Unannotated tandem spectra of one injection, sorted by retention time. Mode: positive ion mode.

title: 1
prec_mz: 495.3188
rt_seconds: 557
mz  int
60.085  87.3
80.961  87.3
109.099  83.7
111.046  89.1
139.040  92.7
149.089  98.2
166.106  96.4
167.028  100.0
167.074  92.7
205.985  94.6
231.102  94.6
244.881  85.5
277.176  87.3
331.126  81.8
361.184  90.9
493.249  83.7
493.362  87.3
493.764  98.2
END

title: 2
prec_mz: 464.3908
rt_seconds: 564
mz  int
110.034  17.5
119.145  17.5
134.094  17.9
153.066  19.3
166.123  24.6
167.106  58.9
176.105  100.0
177.096  18.6
193.084  18.2
194.117  47.4
196.099  17.2
204.102  40.0
222.116  36.5
280.291  26.0
324.992  18.2
399.218  20.0
450.426  26.7
462.278  27.0
END

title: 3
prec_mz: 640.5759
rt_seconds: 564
mz  int
125.096  26.9
297.203  100.0
305.180  31.0
335.192  30.5
353.208  48.2
364.270  30.5
381.271  29.9
423.282  26.9
454.289  26.9
466.330  35.5
477.316  59.4
478.322  35.0
572.383  29.4
577.457  27.9
578.452  27.4
637.473  31.0
638.421  35.0
638.477  31.0
END

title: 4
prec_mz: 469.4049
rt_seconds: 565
mz  int
110.108  51.8
116.055  60.2
124.126  56.6
135.118  51.8
148.055  68.7
149.056  59.0
152.144  56.6
153.061  61.4
167.072  100.0
221.109  62.6
315.159  54.2
319.203  53.0
333.163  59.0
406.437  73.5
422.448  57.8
429.152  54.2
467.297  62.6
467.799  54.2
END

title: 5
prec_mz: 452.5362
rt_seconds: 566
mz  int
83.087  37.6
95.090  39.3
121.100  43.6
128.111  45.3
179.104  65.0
210.118  38.5
210.190  43.6
228.271  71.8
230.926  37.6
263.153  38.5
340.127  52.2
343.218  37.6
373.342  41.9
404.193  41.9
409.102  38.5
413.264  100.0
450.220  38.5
450.503  51.3
END

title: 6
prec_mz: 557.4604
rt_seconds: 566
mz  int
115.077  41.1
153.056  38.0
169.052  57.3
185.139  37.2
221.043  40.3
237.113  100.0
237.143  38.0
245.067  38.0
261.183  47.3
284.293  60.4
333.291  38.7
449.257  63.5
474.351  45.0
491.345  42.6
497.429  53.5
554.372  55.0
555.360  85.2
555.412  70.5
END

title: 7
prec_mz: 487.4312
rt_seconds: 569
mz  int
91.057  19.4
127.113  23.4
135.114  19.8
151.149  19.4
207.095  22.0
277.140  19.4
282.968  21.1
284.292  23.4
301.216  20.7
334.292  20.7
369.263  19.4
375.205  65.2
394.194  30.4
471.362  22.9
484.434  32.2
485.327  19.8
485.359  100.0
485.400  91.6
END

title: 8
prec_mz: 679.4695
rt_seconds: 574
mz  int
169.081  14.7
193.085  25.0
205.090  19.8
207.175  14.9
219.073  14.7
239.092  89.1
241.247  14.7
279.087  27.6
298.093  15.2
340.356  34.8
370.231  14.9
567.076  15.5
576.719  15.2
617.425  21.6
640.953  14.9
676.462  21.8
676.524  17.0
677.418  100.0
END

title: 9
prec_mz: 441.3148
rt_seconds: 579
mz  int
97.104  9.9
121.102  9.6
123.119  14.2
139.040  9.6
195.102  11.5
197.079  10.8
201.166  11.5
214.241  11.5
227.143  9.6
233.142  9.4
280.916  10.1
309.195  11.5
315.212  10.1
317.159  9.9
422.422  11.9
438.501  97.0
439.220  13.8
439.504  100.0
END

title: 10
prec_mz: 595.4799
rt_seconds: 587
mz  int
191.130  16.4
192.138  18.4
220.137  15.1
225.077  27.4
225.120  15.1
262.106  29.3
264.123  100.0
265.127  25.2
281.140  14.2
352.215  15.1
376.167  19.2
415.265  15.6
488.305  18.9
492.540  16.2
544.503  14.2
592.445  26.0
593.380  26.6
593.460  17.0
END

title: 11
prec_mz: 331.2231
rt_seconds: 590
mz  int
109.108  86.5
111.115  88.5
119.009  67.3
156.105  78.8
164.118  75.0
171.093  100.0
189.161  82.7
205.143  69.2
219.061  98.1
235.098  67.3
239.180  73.1
241.266  84.6
243.155  67.3
305.177  78.8
312.220  80.8
315.177  76.9
329.184  84.6
329.210  73.1
END

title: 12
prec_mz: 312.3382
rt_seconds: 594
mz  int
109.100  58.0
110.093  58.0
112.120  46.8
120.088  88.7
121.059  62.9
123.076  62.9
124.970  22.6
131.086  56.4
175.197  82.3
185.123  80.6
192.949  24.2
198.131  62.9
238.221  71.0
252.131  46.8
288.881  40.3
294.314  100.0
END

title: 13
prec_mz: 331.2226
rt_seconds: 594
mz  int
109.100  100.0
119.087  77.5
123.079  83.6
137.129  89.7
153.098  46.9
165.091  65.3
169.081  85.7
173.124  89.7
197.079  75.5
207.871  34.7
261.132  81.6
273.148  98.0
275.128  57.1
289.199  75.5
318.209  65.3
324.980  67.3
329.123  85.7
END

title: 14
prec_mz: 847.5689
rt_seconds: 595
mz  int
95.095  11.5
137.134  12.0
158.967  14.0
177.110  11.7
192.110  11.5
226.951  38.9
227.951  12.0
253.103  11.7
313.202  16.3
317.904  11.7
376.187  12.7
431.221  13.5
466.533  100.0
467.537  36.4
566.887  12.0
576.438  11.7
811.529  12.7
845.590  24.9
END

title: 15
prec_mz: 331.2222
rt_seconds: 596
mz  int
110.064  52.5
111.046  63.9
121.076  78.7
124.086  57.4
127.082  41.0
137.132  90.2
223.094  34.4
253.768  100.0
257.140  52.5
260.117  42.6
268.263  68.9
273.178  49.2
300.074  39.3
329.199  50.8
END

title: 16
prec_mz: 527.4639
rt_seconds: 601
mz  int
146.982  46.0
151.034  41.6
162.067  45.2
165.165  46.0
240.287  41.6
249.181  42.5
263.155  42.5
307.144  43.4
356.301  46.9
459.427  90.3
485.439  42.5
489.443  43.4
500.272  46.9
524.347  66.4
524.565  52.2
525.288  62.0
525.415  100.0
525.844  70.8
END

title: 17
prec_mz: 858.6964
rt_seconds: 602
mz  int
129.877  31.3
226.943  42.2
264.973  26.1
344.160  26.1
396.219  27.6
430.915  31.8
466.534  100.0
467.537  54.2
468.538  35.4
471.271  26.1
480.543  28.1
481.564  31.8
563.366  45.8
853.393  29.2
855.464  32.3
855.633  27.6
856.221  25.5
856.563  34.4
END

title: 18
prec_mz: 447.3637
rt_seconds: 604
mz  int
141.167  28.2
149.021  66.3
163.080  28.2
174.008  31.9
175.956  28.2
235.134  31.3
245.052  28.2
262.149  28.8
287.236  29.5
337.165  28.8
348.244  31.9
359.258  44.8
390.118  28.8
391.334  28.2
399.233  40.5
432.288  30.1
445.276  100.0
445.358  70.5
END

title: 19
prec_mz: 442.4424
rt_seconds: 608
mz  int
116.069  63.6
137.129  27.2
237.266  27.2
240.169  25.0
251.099  26.1
252.272  100.0
253.270  27.2
270.278  71.7
277.175  28.3
286.110  29.9
312.286  70.7
317.222  25.0
329.277  28.8
330.298  72.8
345.188  25.5
355.277  24.5
363.164  27.2
376.254  25.0
END

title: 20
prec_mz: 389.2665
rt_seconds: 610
mz  int
127.037  26.7
149.025  37.7
166.126  30.8
171.039  33.6
178.955  32.2
178.987  32.9
203.099  26.7
225.144  30.1
261.148  35.6
291.149  29.5
303.233  34.9
319.112  28.8
344.013  26.7
371.220  26.7
373.227  26.7
387.195  26.7
387.232  100.0
387.298  26.7
END

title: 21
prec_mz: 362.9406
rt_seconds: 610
mz  int
158.964  100.0
206.114  14.5
213.174  18.5
223.088  15.5
226.952  16.2
244.103  16.8
249.173  16.2
275.202  16.8
293.171  17.8
303.166  21.1
305.170  17.5
343.186  15.5
347.217  14.5
358.851  16.2
360.253  17.5
361.159  27.1
361.227  63.7
361.273  38.0
END

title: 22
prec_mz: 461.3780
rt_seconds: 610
mz  int
107.084  24.6
158.968  22.2
176.998  22.2
215.108  23.7
218.078  26.1
229.110  22.7
247.144  23.2
288.168  30.9
357.231  27.1
401.305  28.0
431.276  24.6
443.345  27.1
443.352  36.2
445.367  24.2
459.252  32.4
459.316  22.7
459.351  73.4
459.422  100.0
END

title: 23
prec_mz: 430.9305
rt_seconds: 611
mz  int
90.976  42.7
95.083  24.7
110.074  33.7
158.962  100.0
161.017  24.7
226.951  44.4
259.119  24.7
263.117  25.9
263.171  27.5
295.105  27.0
297.170  24.7
306.046  30.9
346.280  26.4
365.215  27.5
415.318  24.7
428.374  25.9
429.172  29.2
429.307  42.1
END

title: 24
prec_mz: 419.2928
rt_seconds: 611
mz  int
111.113  61.9
122.068  57.1
123.044  54.7
123.081  72.6
147.076  56.0
149.098  60.7
181.082  57.1
249.197  69.1
263.162  56.0
275.158  54.7
281.039  54.7
282.108  67.9
303.156  58.3
363.218  58.3
363.252  60.7
371.233  58.3
417.233  83.3
417.371  100.0
END

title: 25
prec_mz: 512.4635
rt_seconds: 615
mz  int
95.085  25.1
121.104  22.7
181.084  22.2
202.188  22.7
219.136  23.6
242.924  31.5
268.301  24.6
330.184  24.1
333.301  27.1
371.322  22.2
403.303  23.1
415.199  24.6
481.260  24.1
508.604  28.1
509.370  41.9
509.543  100.0
510.335  30.0
510.556  40.9
END

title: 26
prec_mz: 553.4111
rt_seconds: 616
mz  int
153.093  6.2
163.145  4.1
181.158  4.1
254.285  8.4
263.196  11.8
264.204  5.8
269.112  5.7
282.318  6.8
312.170  7.3
313.179  100.0
314.181  15.9
315.180  10.4
343.144  4.2
432.234  5.0
487.089  5.0
550.374  4.6
550.615  6.2
551.357  17.8
END

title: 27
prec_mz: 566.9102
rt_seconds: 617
mz  int
158.963  12.2
197.157  8.6
221.189  10.5
226.951  100.0
239.922  8.4
251.266  9.1
285.259  8.3
298.125  8.1
311.288  9.5
398.349  8.1
502.483  8.1
511.295  7.9
550.589  10.5
563.271  8.6
563.371  23.3
564.376  14.7
565.310  18.2
565.364  19.8
END

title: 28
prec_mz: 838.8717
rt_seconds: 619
mz  int
158.959  40.0
186.126  24.5
226.951  100.0
242.929  24.1
279.127  25.9
353.123  25.0
362.925  56.3
430.910  85.0
432.838  25.0
432.921  29.5
481.547  29.1
494.567  66.4
495.571  65.5
498.901  46.4
566.873  31.8
835.560  51.4
835.707  27.7
836.552  25.5
END

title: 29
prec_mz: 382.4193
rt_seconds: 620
mz  int
97.045  10.5
123.043  11.5
126.125  7.5
130.135  7.1
158.154  100.0
159.158  8.4
165.053  7.6
172.169  8.0
173.169  6.9
186.180  12.4
203.175  9.3
211.862  6.9
226.951  7.3
245.083  7.6
252.131  6.9
274.155  7.3
309.321  7.8
342.230  7.1
END

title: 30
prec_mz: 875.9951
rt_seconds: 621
mz  int
226.951  3.2
494.564  100.0
495.568  61.9
496.570  12.7
END

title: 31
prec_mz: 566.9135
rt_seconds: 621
mz  int
90.884  8.0
117.093  6.4
122.033  6.6
158.963  25.7
180.104  6.6
207.100  7.8
226.951  100.0
254.283  9.1
267.125  7.7
310.207  6.9
434.749  7.0
497.347  6.6
510.574  8.0
515.505  6.9
563.378  8.0
564.386  27.6
565.287  6.6
565.374  13.7
END

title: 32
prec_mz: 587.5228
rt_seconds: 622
mz  int
104.110  24.9
123.097  22.3
194.084  26.6
226.949  32.3
255.117  25.3
290.141  22.3
319.231  22.7
345.201  24.4
373.293  31.4
499.484  30.1
527.437  31.4
569.486  28.8
570.198  24.4
570.486  23.6
584.463  22.3
585.327  27.9
585.448  30.6
585.484  100.0
END

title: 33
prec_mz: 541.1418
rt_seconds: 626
mz  int
90.990  22.6
125.130  23.5
149.044  33.5
231.098  24.4
273.154  23.5
282.314  34.9
283.312  21.7
301.063  22.2
329.226  21.7
378.997  24.0
436.443  25.8
457.443  34.4
463.268  22.2
483.384  37.6
537.591  30.3
538.585  100.0
539.404  23.1
539.578  30.3
END

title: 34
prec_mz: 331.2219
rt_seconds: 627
mz  int
109.068  56.6
109.097  75.5
125.094  81.1
162.135  73.5
163.150  98.1
169.081  79.2
184.106  66.0
190.166  60.3
215.098  66.0
261.151  54.7
268.268  83.0
270.175  71.7
272.135  92.4
275.161  58.5
289.277  100.0
304.200  98.1
316.188  58.5
END

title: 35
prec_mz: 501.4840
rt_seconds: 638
mz  int
158.967  100.0
159.971  27.2
222.114  25.0
226.951  64.1
228.200  35.3
233.039  25.0
237.118  24.5
307.123  26.1
333.272  29.3
415.403  33.7
426.226  31.5
443.362  33.7
483.915  24.5
485.415  23.9
486.383  39.1
498.583  34.8
499.337  38.0
499.447  99.4
END

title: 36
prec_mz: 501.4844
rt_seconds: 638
mz  int
104.063  20.9
158.964  95.4
191.016  18.9
205.120  17.8
213.095  18.5
226.953  45.2
275.158  18.2
303.243  23.2
331.260  18.9
435.264  20.5
441.327  19.3
443.335  29.4
446.266  18.2
456.410  18.5
483.400  22.0
499.234  22.0
499.302  29.7
499.446  100.0
END

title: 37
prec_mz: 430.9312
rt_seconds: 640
mz  int
90.978  63.9
119.085  28.5
123.039  30.4
158.966  100.0
195.097  33.5
222.158  39.2
279.177  31.0
293.140  31.6
297.108  29.1
319.185  29.1
346.189  29.7
371.172  26.6
372.190  27.9
373.235  29.7
385.281  29.7
389.347  32.9
393.332  27.2
415.277  28.5
END

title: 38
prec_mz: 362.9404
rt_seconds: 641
mz  int
136.010  21.0
146.030  23.1
151.095  21.9
158.964  100.0
163.077  19.3
164.081  23.5
209.101  26.5
226.951  39.9
240.098  19.8
249.122  21.0
293.138  19.8
303.229  21.4
317.183  22.7
360.346  20.6
361.152  26.9
361.194  25.2
361.227  82.8
361.270  71.8
END

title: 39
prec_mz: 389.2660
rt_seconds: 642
mz  int
136.078  31.1
144.979  31.1
149.025  37.0
175.147  35.5
179.070  31.8
193.082  31.1
207.126  38.5
219.099  29.6
233.116  42.9
277.146  37.0
291.186  31.1
304.128  37.8
321.191  33.3
331.105  34.1
331.155  31.8
342.652  33.3
372.187  34.8
387.235  100.0
END

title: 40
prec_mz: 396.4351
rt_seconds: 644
mz  int
109.102  39.6
123.046  47.2
149.130  44.4
158.151  85.8
159.156  41.5
172.171  100.0
194.084  43.4
197.074  37.7
207.138  38.7
211.089  49.1
218.125  39.6
243.068  35.9
249.176  38.7
259.046  34.0
271.119  50.0
309.183  52.8
311.309  41.5
377.157  44.4
END

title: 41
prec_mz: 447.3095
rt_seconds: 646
mz  int
96.036  38.1
138.831  33.1
181.046  33.1
195.090  40.3
291.151  43.9
359.295  33.1
361.239  34.5
361.892  33.1
380.232  33.8
387.148  36.7
389.207  33.1
389.238  41.0
399.240  33.8
444.331  34.5
445.250  53.9
445.277  63.3
445.325  75.5
445.368  100.0
END

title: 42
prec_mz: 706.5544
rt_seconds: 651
mz  int
122.103  66.3
123.037  57.8
123.081  53.0
123.114  63.9
319.291  60.2
323.137  57.8
333.276  66.3
363.213  57.8
393.169  53.0
408.208  62.7
523.505  51.8
588.477  59.0
594.402  71.1
595.396  75.9
616.571  51.8
703.572  100.0
704.552  51.8
704.596  53.0
END

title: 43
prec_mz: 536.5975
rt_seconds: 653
mz  int
111.006  50.8
123.042  41.8
135.112  38.5
149.138  42.6
194.162  41.8
254.282  84.4
264.275  40.2
279.125  40.2
284.290  100.0
299.075  43.4
309.175  52.5
433.367  43.4
477.380  40.2
494.567  43.4
533.342  77.9
533.463  51.7
534.416  59.9
534.821  38.5
END

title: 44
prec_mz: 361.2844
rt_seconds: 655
mz  int
153.057  28.7
158.962  100.0
179.064  34.3
202.144  30.6
209.073  35.2
223.165  30.6
226.954  65.7
232.062  30.6
249.000  39.8
251.090  30.6
261.138  45.4
261.177  36.1
271.168  35.2
287.135  34.3
289.182  41.7
301.150  39.8
318.184  39.8
359.192  38.9
END

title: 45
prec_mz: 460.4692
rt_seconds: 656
mz  int
119.085  37.1
121.100  49.3
137.132  37.9
175.150  70.0
182.065  42.9
199.102  42.9
207.215  42.1
233.115  40.0
239.870  43.6
249.185  59.3
252.270  58.6
266.288  62.9
268.264  100.0
269.265  42.9
292.230  50.7
307.314  51.4
373.222  62.2
390.193  47.9
END

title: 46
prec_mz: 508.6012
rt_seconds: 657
mz  int
131.024  25.0
139.071  26.1
163.148  41.5
168.138  29.8
183.068  25.0
239.928  28.7
242.279  31.9
270.315  27.1
301.218  27.1
334.255  32.5
371.165  64.4
476.309  26.1
491.514  25.5
505.332  66.0
505.408  39.4
506.281  31.9
506.330  100.0
506.566  70.8
END

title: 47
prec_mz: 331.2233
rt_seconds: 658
mz  int
91.057  57.6
102.007  51.5
109.099  69.7
119.082  59.1
133.099  62.1
153.096  59.1
161.889  66.7
169.102  59.1
236.139  57.6
258.155  57.6
271.152  56.1
273.105  74.2
275.148  59.1
300.952  62.1
315.159  62.1
316.170  59.1
329.155  66.7
329.187  100.0
END

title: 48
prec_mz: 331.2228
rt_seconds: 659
mz  int
139.101  67.2
151.874  42.6
153.086  72.1
159.111  67.2
173.132  63.9
178.859  42.6
179.069  72.1
182.091  100.0
191.104  54.1
229.106  62.3
233.097  65.6
236.102  60.6
263.120  63.9
275.161  47.5
276.096  55.7
286.177  57.4
329.111  52.5
329.191  72.1
END

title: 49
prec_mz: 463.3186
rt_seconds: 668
mz  int
90.977  38.2
121.100  34.9
139.830  33.5
149.059  31.6
151.081  32.9
277.144  78.3
281.135  32.2
347.283  31.6
383.292  34.2
385.235  36.2
389.252  42.8
401.410  36.2
403.314  32.2
437.277  37.5
460.301  36.8
461.270  100.0
461.306  32.9
461.336  42.1
END

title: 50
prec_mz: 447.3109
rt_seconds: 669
mz  int
108.948  32.6
137.094  33.4
177.093  37.7
235.149  39.2
237.107  37.0
263.155  49.3
277.175  36.2
307.113  34.1
307.172  39.2
321.202  34.8
359.204  34.8
359.249  32.6
361.237  42.8
385.247  32.6
389.296  41.3
445.284  89.9
445.331  60.9
445.363  100.0
END

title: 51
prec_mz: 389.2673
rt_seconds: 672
mz  int
101.056  49.0
143.075  55.2
150.098  53.1
175.078  53.1
179.104  47.9
216.127  52.1
233.109  61.5
236.130  49.0
247.165  46.9
273.088  55.2
283.979  51.0
291.148  57.3
329.252  96.9
343.196  46.9
373.208  47.9
387.196  69.8
387.237  65.6
387.286  100.0
END

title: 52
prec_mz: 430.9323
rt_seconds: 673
mz  int
85.099  12.0
91.978  16.5
137.059  18.2
158.961  100.0
184.885  12.0
191.068  13.7
194.078  14.2
226.951  30.2
255.215  12.8
261.145  15.4
263.165  13.7
291.111  12.8
310.281  13.4
345.245  14.5
410.182  12.5
429.181  27.6
429.253  12.8
429.299  23.6
END

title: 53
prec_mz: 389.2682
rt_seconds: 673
mz  int
116.989  55.8
124.965  63.6
138.100  58.4
147.039  66.2
173.043  59.7
221.112  96.0
231.077  64.9
245.120  55.8
261.147  62.3
271.138  61.0
275.161  61.0
283.155  55.8
289.825  68.8
291.145  62.3
331.267  55.8
341.189  100.0
347.216  62.3
387.234  79.2
END

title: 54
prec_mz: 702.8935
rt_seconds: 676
mz  int
157.099  16.9
215.138  12.6
226.950  52.6
277.162  14.0
278.174  14.5
294.937  17.6
297.095  13.5
362.926  72.2
399.741  12.8
430.912  100.0
431.915  14.2
445.191  11.8
487.297  12.8
494.555  14.5
498.907  14.7
699.537  13.5
699.587  22.2
700.675  18.4
END

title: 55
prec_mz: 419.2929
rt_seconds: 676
mz  int
121.064  38.6
123.037  40.2
151.147  34.9
179.080  42.4
192.071  37.9
197.099  38.6
207.129  54.6
237.107  35.6
238.122  37.9
312.061  43.9
349.172  36.4
359.131  37.1
371.237  59.9
416.429  90.9
417.247  100.0
417.332  45.5
417.373  35.6
417.425  68.2
END

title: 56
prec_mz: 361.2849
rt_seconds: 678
mz  int
109.108  35.3
123.044  30.1
123.090  30.1
135.037  37.6
158.960  100.0
159.968  36.8
167.058  28.6
188.150  35.3
227.017  28.6
233.106  33.1
235.122  32.3
263.065  30.8
295.105  31.6
297.129  36.8
301.143  29.3
303.160  30.1
303.205  33.1
359.219  48.9
END

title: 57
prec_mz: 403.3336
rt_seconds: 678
mz  int
137.145  33.1
155.063  31.6
174.807  30.9
175.107  30.1
183.060  33.8
195.056  34.6
236.097  43.4
261.122  30.9
305.173  32.3
309.220  33.1
337.202  34.6
343.189  33.8
347.242  33.1
352.944  31.6
357.148  34.6
359.227  33.1
401.214  50.7
401.295  100.0
END

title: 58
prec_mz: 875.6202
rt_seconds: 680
mz  int
149.103  33.3
215.126  47.8
226.951  100.0
258.284  37.1
283.263  34.6
374.160  94.3
392.168  69.8
448.231  41.5
449.236  81.2
494.560  96.2
504.285  40.9
509.310  35.2
509.584  34.0
806.615  74.2
807.596  39.6
872.487  40.3
872.770  50.3
873.597  41.5
END

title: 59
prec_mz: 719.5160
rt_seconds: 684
mz  int
158.967  34.9
165.092  28.1
226.951  100.0
226.993  29.7
257.197  26.1
276.245  25.5
308.139  27.1
311.203  25.0
356.237  27.6
365.198  31.8
379.114  25.5
472.892  26.6
636.459  27.1
682.447  26.6
716.546  27.1
717.136  29.7
717.528  37.5
717.577  30.7
END

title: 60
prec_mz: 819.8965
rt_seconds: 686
mz  int
136.114  6.0
137.104  3.3
158.965  3.4
226.949  3.9
410.433  100.0
411.437  24.0
412.439  10.0
685.437  4.8
END

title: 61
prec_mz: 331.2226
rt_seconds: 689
mz  int
116.070  74.1
119.087  100.0
169.123  68.5
171.041  70.4
185.113  75.9
187.138  87.0
211.211  85.2
221.853  83.3
227.114  62.9
232.208  64.8
235.101  75.9
240.273  92.5
249.091  61.1
258.178  55.5
269.271  70.4
273.162  74.1
288.216  57.4
317.202  68.5
END

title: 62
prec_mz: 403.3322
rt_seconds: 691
mz  int
90.987  46.6
125.057  45.6
135.005  45.6
163.077  42.7
191.112  44.7
245.133  46.6
271.152  45.6
301.212  47.6
303.146  44.7
317.177  42.7
327.118  43.7
331.173  44.7
335.140  44.7
337.202  40.8
343.213  75.7
346.183  61.2
401.275  58.3
401.306  100.0
END

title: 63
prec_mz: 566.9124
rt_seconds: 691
mz  int
109.097  6.9
118.016  7.2
151.161  9.9
158.963  22.2
158.988  7.0
175.036  7.4
180.211  7.7
226.950  100.0
283.310  8.1
355.719  7.6
499.249  7.4
511.589  7.4
520.598  8.1
533.762  7.2
543.332  7.0
563.368  17.1
564.385  9.8
565.373  19.3
END

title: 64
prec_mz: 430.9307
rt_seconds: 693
mz  int
90.979  13.5
149.135  14.5
158.963  100.0
164.082  15.1
165.050  14.1
183.027  15.1
214.121  15.5
226.955  28.6
291.233  13.8
303.184  16.8
327.211  15.8
344.218  14.5
345.289  35.4
361.195  17.8
365.185  13.8
371.183  16.5
411.275  13.8
429.279  20.5
END

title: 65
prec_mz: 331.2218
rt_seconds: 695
mz  int
97.096  83.3
105.069  85.4
111.083  95.9
203.180  62.5
218.112  93.7
252.279  41.7
259.122  64.6
259.154  77.1
272.056  87.5
273.160  100.0
276.020  68.8
307.060  66.7
329.165  50.0
329.190  58.3
END

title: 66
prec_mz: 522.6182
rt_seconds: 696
mz  int
195.086  22.4
205.045  26.6
257.081  24.3
270.312  52.8
279.159  21.5
281.128  22.0
290.136  21.0
317.139  22.0
329.663  22.9
349.274  26.2
359.267  22.0
376.884  22.9
387.142  19.6
389.314  21.0
454.293  20.1
520.324  24.8
520.426  20.1
520.577  100.0
END

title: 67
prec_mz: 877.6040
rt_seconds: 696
mz  int
115.040  5.1
212.111  6.4
213.111  11.0
214.131  5.0
214.253  8.3
215.122  100.0
216.126  18.7
217.104  42.8
218.110  10.4
218.215  5.8
226.949  8.6
294.935  5.2
362.924  6.5
430.920  7.3
658.104  5.0
685.422  6.1
686.436  5.2
777.638  5.0
END

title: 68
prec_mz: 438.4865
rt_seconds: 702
mz  int
154.122  57.1
161.010  52.4
179.072  54.8
181.099  53.6
212.207  61.9
213.141  48.8
221.111  48.8
235.137  47.6
241.105  71.4
242.246  80.9
281.136  51.2
286.117  48.8
299.307  48.8
307.165  53.6
333.233  53.6
369.083  48.8
435.306  50.0
436.447  100.0
END

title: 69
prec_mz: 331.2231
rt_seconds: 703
mz  int
91.051  75.9
109.103  59.3
123.077  68.5
137.089  88.9
153.054  87.1
163.018  68.5
172.102  77.8
205.083  61.1
215.133  72.2
220.136  59.3
240.271  74.1
245.114  77.8
246.112  75.9
272.162  64.8
273.163  70.4
283.242  100.0
294.185  72.2
329.193  79.6
END

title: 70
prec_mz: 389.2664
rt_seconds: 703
mz  int
182.971  57.6
184.979  45.5
195.089  46.5
204.061  46.5
255.050  47.5
263.187  51.5
275.138  47.5
279.121  48.5
293.142  44.4
321.166  45.5
323.252  44.4
333.255  51.5
333.268  49.5
345.246  44.4
371.206  49.5
373.174  52.5
387.235  100.0
387.304  53.5
END

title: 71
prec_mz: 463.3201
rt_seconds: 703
mz  int
100.944  44.4
158.963  34.5
209.081  36.6
234.192  35.2
235.127  36.6
262.316  40.9
347.179  40.9
349.266  40.9
375.246  45.1
401.314  38.7
405.187  38.0
443.386  59.8
461.196  55.7
461.271  59.8
461.339  53.5
461.355  60.5
461.365  100.0
461.422  35.2
END

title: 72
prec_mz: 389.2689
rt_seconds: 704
mz  int
80.961  55.6
165.091  45.5
178.979  42.4
188.984  47.5
192.082  44.4
193.098  48.5
194.109  44.4
205.080  51.5
249.072  45.5
261.151  45.5
277.245  56.6
286.818  51.5
319.129  43.4
319.200  44.4
321.170  46.5
324.141  45.5
331.140  44.4
387.232  100.0
END

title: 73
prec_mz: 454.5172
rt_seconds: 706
mz  int
101.056  38.3
111.044  39.9
125.026  46.9
154.092  41.4
179.109  39.9
196.119  44.5
215.023  37.5
226.254  100.0
231.253  40.6
243.282  39.1
244.267  45.3
254.283  91.4
256.250  40.6
307.214  47.7
389.175  41.4
399.260  43.0
436.486  51.6
452.242  58.6
END

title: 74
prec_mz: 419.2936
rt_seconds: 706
mz  int
108.081  68.7
116.057  59.1
121.107  65.1
125.081  68.7
132.987  54.2
137.057  60.2
142.134  56.6
216.917  55.4
238.925  59.1
263.148  55.4
274.136  67.5
307.179  67.5
334.179  86.7
356.993  54.2
360.271  72.3
417.252  100.0
417.296  63.8
417.366  54.2
END

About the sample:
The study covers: Acropora, Porites
Acquired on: maXis
Preparation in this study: Tissue discs extracted in 70% methanol/30% water; Bruker maXis qTOF, water-acetonitrile gradient with 0.1% formic acid, 0.5 ml/min, positive mode data-dependent MS/MS.
Run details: extract: 70% methanol; method: maXis qTOF positive mode; setting: Starbuck island; transect sample: B; material: coral or algae tissue disc
Title: Southern Line Islands Coral Interactions metabolome
MassIVE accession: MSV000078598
